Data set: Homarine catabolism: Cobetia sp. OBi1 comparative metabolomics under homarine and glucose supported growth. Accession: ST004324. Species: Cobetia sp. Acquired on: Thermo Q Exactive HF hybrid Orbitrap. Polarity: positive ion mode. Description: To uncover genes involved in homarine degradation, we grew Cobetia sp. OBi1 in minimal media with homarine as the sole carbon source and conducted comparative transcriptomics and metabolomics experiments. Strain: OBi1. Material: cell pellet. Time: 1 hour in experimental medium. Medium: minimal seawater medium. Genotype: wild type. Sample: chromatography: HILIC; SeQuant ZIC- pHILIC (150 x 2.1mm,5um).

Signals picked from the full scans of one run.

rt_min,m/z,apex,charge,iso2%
11.41,251.009,4.3e4,-,-
11.41,594.400,4.2e4,-,-
11.41,73.040,2.3e4,-,-
11.43,81.045,6.5e4,-,-
11.43,768.122,4.4e4,-,-
11.43,60.067,3.2e4,-,-
11.44,151.068,7.5e4,-,-
11.44,252.083,6.9e4,-,-
11.44,736.273,5.7e4,-,-
11.44,304.016,4.3e4,-,-
11.44,144.066,3.8e4,-,-
11.44,106.053,3.3e4,-,-
11.44,447.347,2.4e4,-,-
11.44,103.052,2.3e4,-,-
11.44,318.085,2.2e4,-,-
11.46,398.041,9.7e4,-,-
11.46,107.061,9.3e4,-,-
11.46,126.055,4.4e4,-,-
11.46,134.094,4.1e4,-,-
11.46,98.061,3.8e4,-,-
11.46,325.997,2.6e4,-,-
11.47,87.064,5.8e4,-,-
11.47,130.436,5.0e4,-,-
11.47,464.136,4.6e4,-,-
11.47,150.113,4.3e4,-,-
11.47,112.040,3.9e4,-,-
11.47,129.665,3.7e4,-,-
11.47,592.202,3.7e4,-,-
11.47,351.033,3.6e4,-,-
11.47,459.077,3.1e4,-,-
11.47,79.042,3.0e4,-,-
11.47,230.248,2.9e4,-,-
11.47,91.042,2.1e4,-,-
11.49,501.214,8.1e4,-,-
11.49,190.107,7.8e4,-,-
11.49,127.073,6.8e4,-,-
11.49,333.060,2.7e4,-,-
11.49,82.053,1.8e4,-,-
11.50,128.071,8.3e4,-,-
11.50,455.123,3.4e4,-,-
